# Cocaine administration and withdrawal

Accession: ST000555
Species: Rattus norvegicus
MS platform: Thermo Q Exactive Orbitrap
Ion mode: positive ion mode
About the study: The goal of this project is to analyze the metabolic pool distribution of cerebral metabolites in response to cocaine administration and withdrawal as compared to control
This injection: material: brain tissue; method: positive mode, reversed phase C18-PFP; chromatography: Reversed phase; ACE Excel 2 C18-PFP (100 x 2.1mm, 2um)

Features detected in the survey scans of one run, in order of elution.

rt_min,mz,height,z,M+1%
3.48,151.2,3.3e5,-,-
3.48,767.3,3.1e5,1,18
3.48,238.1,2.3e5,1,17
3.48,594.9,2.3e5,-,-
3.48,596.9,1.9e5,-,-
3.48,359.6,1.6e5,-,-
3.49,850.0,4.7e5,-,-
3.49,708.5,3.0e5,1,26
3.50,850.4,4.3e5,1,8
3.50,849.7,3.7e5,-,-
3.50,96.1,2.8e5,-,-
3.53,357.2,2.9e5,-,-
3.54,389.3,1.6e5,-,-
3.59,379.3,3.2e5,1,7
3.61,905.6,1.4e5,1,22
3.65,401.4,4.0e5,-,-
3.69,280.3,1.7e5,1,21
3.70,151.2,1.7e6,1,13
3.70,299.0,6.9e5,-,-
3.70,167.0,4.9e5,-,-
3.70,300.0,3.3e5,1,30
3.70,172.1,1.8e5,-,-
3.71,150.2,6.4e6,-,-
3.71,182.0,4.5e5,-,-
3.71,298.2,2.6e5,-,-
3.71,149.3,4.3e5,-,-
3.71,166.4,1.5e5,-,-
3.72,423.3,1.9e5,-,-
3.73,378.0,1.7e5,1,39
3.73,377.0,1.5e5,-,-
3.73,180.1,7.1e5,-,-
3.73,163.1,2.6e5,-,-
3.73,96.1,2.1e5,-,-
3.77,445.3,3.0e5,-,-
3.79,243.1,5.8e5,1,16
3.79,848.7,1.7e5,1,49
3.80,171.2,2.0e6,1,11
3.80,341.0,1.6e5,1,29
3.82,467.4,3.2e5,1,10
3.86,319.0,5.6e5,-,-
3.86,603.9,4.4e5,1,51
3.86,302.1,3.2e5,-,-
3.86,320.0,3.2e5,1,28
3.87,602.9,5.3e5,-,-
3.87,301.2,5.2e5,-,-
3.87,489.4,3.2e5,1,8
3.87,318.2,2.2e5,-,-
3.87,300.3,1.7e5,-,-
3.87,625.0,1.4e5,-,-
3.88,196.0,2.5e5,-,-
3.88,96.8,9.3e5,-,-
3.88,90.1,8.2e5,-,-
3.88,95.7,1.4e5,-,-
3.91,511.4,2.6e5,1,9
3.91,512.0,1.5e5,-,-
3.92,306.2,1.7e5,1,25
3.93,212.0,1.4e5,-,-
3.95,533.4,2.5e5,-,-
3.96,220.1,1.5e5,-,-
3.98,555.5,3.1e5,-,-
4.01,366.3,1.7e6,1,21
4.02,577.5,1.8e5,-,-
4.05,951.9,2.1e5,1,36
4.09,621.5,1.7e5,1,19
4.10,139.2,2.2e6,1,9
4.10,212.1,6.4e5,-,-
4.10,195.2,3.0e5,-,-
4.10,213.0,2.0e5,-,-
4.12,840.8,3.9e5,1,29
4.12,846.2,3.8e5,-,-
4.12,435.0,1.4e5,-,-
4.13,908.4,3.6e5,-,-
4.13,813.1,1.4e5,1,55
4.14,981.1,1.5e5,-,-
4.15,449.8,1.5e5,-,-
4.19,811.5,1.6e5,-,-
4.20,806.0,2.1e5,1,18
4.20,479.2,2.1e5,1,14
4.20,939.3,1.9e5,-,-
4.22,864.9,3.7e5,1,26
4.22,870.3,3.3e5,-,-
4.22,869.6,2.2e5,-,-
4.23,932.5,5.9e5,1,50
4.23,493.8,2.4e5,-,-
4.24,999.5,2.6e5,-,-
4.25,508.5,2.4e5,-,-
4.27,523.3,2.2e5,-,-
4.28,977.7,7.9e5,1,36
4.28,972.2,4.9e5,-,-
4.28,979.6,3.2e5,-,-
4.29,966.6,6.9e5,-,-
4.29,161.0,1.8e5,-,-
4.29,987.1,1.7e5,1,82
4.30,537.9,2.2e5,-,-
4.30,96.0,1.5e5,-,-
4.32,552.6,2.2e5,-,-
4.34,567.2,2.6e5,-,-
4.36,581.9,2.1e5,-,-
4.38,596.6,1.9e5,-,-
4.39,914.8,4.3e5,-,-
4.39,920.6,3.6e5,1,33
4.39,909.0,3.6e5,-,-
4.39,611.4,2.0e5,-,-
4.39,977.1,1.5e5,1,34
4.44,982.4,2.8e5,-,-
4.44,971.0,2.3e5,-,-
4.48,242.0,2.1e6,1,14
4.49,225.2,1.1e6,-,-
4.49,256.8,2.5e5,-,-
4.49,797.8,1.6e5,1,60
4.49,227.1,4.7e5,1,18
4.49,256.1,2.7e5,-,-
4.50,226.1,1.2e6,-,-
4.50,209.2,4.9e5,-,-
4.50,199.2,3.5e5,-,-
4.50,540.1,1.4e5,1,49
4.50,210.2,1.4e5,-,-
4.51,551.0,1.8e5,1,48
4.52,562.1,1.6e5,1,38
4.54,573.2,2.2e5,-,-
4.55,584.1,1.7e5,1,37
4.55,192.2,1.4e5,-,-
4.59,617.2,1.5e5,-,-
4.60,254.2,1.5e5,-,-
4.61,223.1,2.0e5,1,26
4.65,559.0,1.8e5,1,55
4.66,567.7,1.6e5,1,58
4.67,576.6,1.4e5,1,53
4.67,585.4,1.9e5,-,-
4.69,594.2,1.6e5,-,-
4.70,603.0,1.5e5,-,-
4.70,256.0,9.2e5,1,18
4.70,239.1,3.6e5,1,22
4.70,611.9,2.6e5,1,38
4.71,621.5,1.5e5,-,-
4.71,620.6,1.5e5,-,-
4.72,158.2,8.9e5,1,12
4.72,629.4,1.6e5,1,64
4.72,638.2,1.5e5,1,57
4.73,647.0,1.6e5,1,43
4.74,396.0,3.7e5,1,23
4.78,279.1,2.7e5,1,28
4.79,244.1,1.9e5,-,-
4.85,225.2,6.5e5,1,17
4.88,186.3,2.2e5,-,-
4.95,116.2,1.8e5,-,-
4.95,209.2,6.5e5,1,16
4.97,179.2,9.6e5,-,-
4.97,468.1,5.3e5,1,23
4.99,164.9,1.8e5,-,-
5.02,300.1,1.6e5,-,-
5.05,330.1,4.0e5,1,22
5.05,217.1,2.4e5,-,-
5.05,234.0,2.2e5,-,-
5.05,335.2,2.2e5,1,16
5.06,306.2,6.1e6,1,17
5.06,289.0,1.3e6,1,17
5.06,311.3,4.9e5,1,24
5.07,334.0,1.7e5,-,-
5.07,288.4,1.5e5,-,-
5.09,262.1,5.3e5,1,16
5.09,245.1,3.2e5,-,-
5.09,540.2,3.7e5,1,33
5.09,341.9,2.4e5,1,25
5.11,228.4,2.0e5,-,-
5.12,246.1,7.8e5,1,18
5.12,277.8,5.8e5,1,19
5.12,229.2,4.0e5,1,22
5.12,283.3,2.7e5,-,-
5.13,260.0,3.2e5,-,-
5.14,354.2,4.7e5,1,22
5.14,359.3,3.0e5,1,21
5.14,324.4,2.2e6,1,23
5.14,323.5,3.8e5,-,-
5.14,346.3,2.3e5,1,29
5.17,332.0,9.4e5,1,18
5.17,337.2,3.9e5,1,19
5.17,235.2,2.1e5,-,-
5.18,612.2,1.4e5,1,34
5.18,426.2,4.6e5,1,38
5.18,102.2,3.8e5,-,-
5.18,642.2,1.5e5,1,35
5.22,284.0,1.8e5,-,-
5.23,360.5,4.7e5,-,-
5.23,313.1,2.3e5,-,-
5.23,301.2,1.5e5,-,-
5.24,378.2,1.5e7,1,21
5.24,361.1,4.1e6,1,20
5.24,383.3,1.6e6,1,25
5.24,329.9,5.1e5,1,21
5.24,289.0,1.8e5,-,-
5.25,87.1,5.3e5,1,8
5.25,101.2,1.5e5,-,-
5.26,334.1,6.5e5,1,28
5.26,279.1,3.7e5,1,24
5.26,339.3,2.3e5,-,-
5.26,272.0,1.7e5,-,-
5.32,290.1,2.2e5,1,29
5.32,206.2,1.6e5,-,-
5.33,252.2,1.9e5,-,-
5.34,304.0,2.7e5,1,18
5.36,542.4,2.2e5,1,36
5.37,450.2,2.0e7,1,24
5.37,433.1,6.2e6,1,23
5.37,455.4,3.0e6,1,27
5.37,522.1,2.1e5,-,-
5.37,492.0,1.7e5,1,49
5.37,533.4,1.5e5,1,51
5.40,494.4,2.4e5,1,35
5.43,544.4,2.2e5,1,35
5.44,502.3,2.0e5,1,29
5.45,394.2,3.9e5,1,25
5.45,520.4,2.1e5,-,-
5.46,478.3,2.3e5,1,30
5.46,661.3,2.1e5,1,34
5.46,399.4,1.7e5,1,28
5.47,522.3,1.4e7,1,30
5.47,505.2,2.6e6,1,33
5.47,527.4,2.2e6,1,31
5.47,504.6,4.5e5,-,-
5.47,564.1,1.6e5,1,41
5.48,370.1,6.1e5,1,24
5.48,375.4,1.8e5,1,37
5.51,346.1,3.9e5,1,23
5.51,480.2,1.9e5,-,-
5.53,496.4,3.0e5,1,34
5.53,395.6,1.7e5,-,-
5.54,396.2,1.0e6,1,24
5.54,401.3,4.0e5,1,23
5.55,576.5,1.8e5,-,-
5.55,594.3,1.1e7,1,31
5.55,599.5,1.9e6,1,37
5.55,577.2,1.5e6,1,32
5.55,522.4,6.7e5,1,32
5.55,480.3,5.6e5,1,30
5.55,320.2,2.9e5,1,29
5.55,544.4,2.2e5,1,37
5.55,502.4,2.0e5,-,-
5.55,325.3,1.5e5,1,32
5.56,595.3,3.4e6,1,23
5.57,372.2,7.6e5,1,31
5.57,377.4,2.9e5,1,34
5.61,456.2,1.7e5,1,41
5.64,666.4,7.0e6,1,37
5.64,671.6,2.1e6,1,42
5.64,649.2,7.8e5,1,34
5.66,348.1,5.0e5,1,27
5.66,322.2,2.7e5,1,22
5.66,353.4,2.0e5,1,29
5.66,327.3,1.9e5,1,26
5.67,96.9,1.7e5,-,-
5.69,374.1,1.9e6,1,23
5.69,379.3,6.5e5,1,20
5.69,538.3,2.0e5,1,44
5.69,357.3,1.9e5,1,34
5.70,348.2,2.1e5,1,30
5.70,373.6,1.5e5,-,-
5.74,738.4,1.7e6,1,43
5.74,378.4,5.5e5,-,-
5.74,743.7,2.2e5,1,39
5.77,300.2,1.4e5,-,-
5.82,716.3,2.5e5,1,42
5.82,160.9,2.0e5,-,-
5.83,810.4,3.7e5,1,48
5.83,632.3,2.9e5,1,40
5.83,414.4,2.7e5,-,-
5.85,608.3,1.6e5,-,-
5.86,391.0,4.6e5,1,24
5.86,413.4,2.3e5,-,-
5.87,381.4,3.7e5,1,24
5.87,739.2,2.3e5,-,-
5.88,388.0,2.8e5,1,26
5.88,740.0,2.0e5,1,41
5.88,359.2,1.8e5,1,25
5.89,376.1,1.3e6,1,19
5.89,738.5,1.6e5,-,-
5.94,417.4,5.6e5,1,24
5.95,810.1,2.2e6,-,-
5.96,395.1,1.6e7,1,24
5.96,811.0,1.0e7,1,44
5.96,624.6,1.9e6,-,-
5.96,620.4,4.4e5,-,-
5.96,454.0,4.1e5,1,35
5.96,619.4,3.7e5,-,-
5.96,819.6,3.1e5,-,-
5.96,185.1,2.9e5,-,-
5.96,265.0,2.8e5,1,15
5.96,153.2,2.7e5,1,9
5.96,410.2,2.5e5,-,-
5.97,805.1,1.8e7,1,29
5.97,624.2,3.3e6,-,-
5.97,623.2,2.7e6,-,-
5.97,625.5,2.3e6,-,-
5.97,411.5,1.1e6,1,16
5.97,896.9,3.9e5,-,-
5.97,621.7,2.7e5,-,-
5.97,826.2,2.4e5,-,-
5.97,603.5,2.3e5,1,55
5.97,900.9,1.6e5,1,29
5.97,621.0,1.6e5,-,-
5.97,625.9,8.0e5,-,-
5.97,503.2,3.5e5,1,32
5.97,802.4,2.3e5,-,-
5.97,898.8,2.2e5,1,53
5.97,505.2,1.8e5,1,51
5.97,507.3,1.7e5,1,41
5.97,687.8,1.6e5,-,-
5.97,427.1,1.5e5,-,-
5.97,692.4,1.4e5,1,50
5.99,206.6,4.9e5,-,-
5.99,326.7,3.6e5,-,-
5.99,328.7,3.4e5,-,-
5.99,208.7,2.7e5,-,-
5.99,330.0,2.0e5,-,-
6.00,172.9,8.8e5,-,-
6.00,204.7,7.4e5,-,-
6.00,174.9,5.6e5,1,20
6.00,87.2,3.5e5,-,-
6.00,330.8,3.4e5,1,29
6.00,177.0,3.3e5,-,-
6.00,332.7,1.4e5,1,31
6.01,207.9,1.7e5,-,-
6.01,161.0,1.6e5,-,-
6.09,532.2,3.1e5,1,37
6.10,608.3,3.1e5,1,44
6.14,338.4,1.5e5,1,28
6.17,658.2,2.2e5,1,52
6.21,282.6,2.1e5,-,-
6.21,186.9,1.9e5,-,-
6.21,141.2,1.7e5,-,-
6.25,181.0,4.1e5,-,-
6.25,198.9,1.5e5,-,-
6.25,139.1,2.5e5,-,-
6.28,125.1,2.5e5,-,-
6.29,96.8,4.7e5,1,5
6.29,145.1,4.3e5,1,16
6.29,181.9,2.6e5,1,22
6.29,180.3,1.7e5,-,-
6.31,195.8,1.1e6,1,14
6.32,195.2,1.8e5,-,-
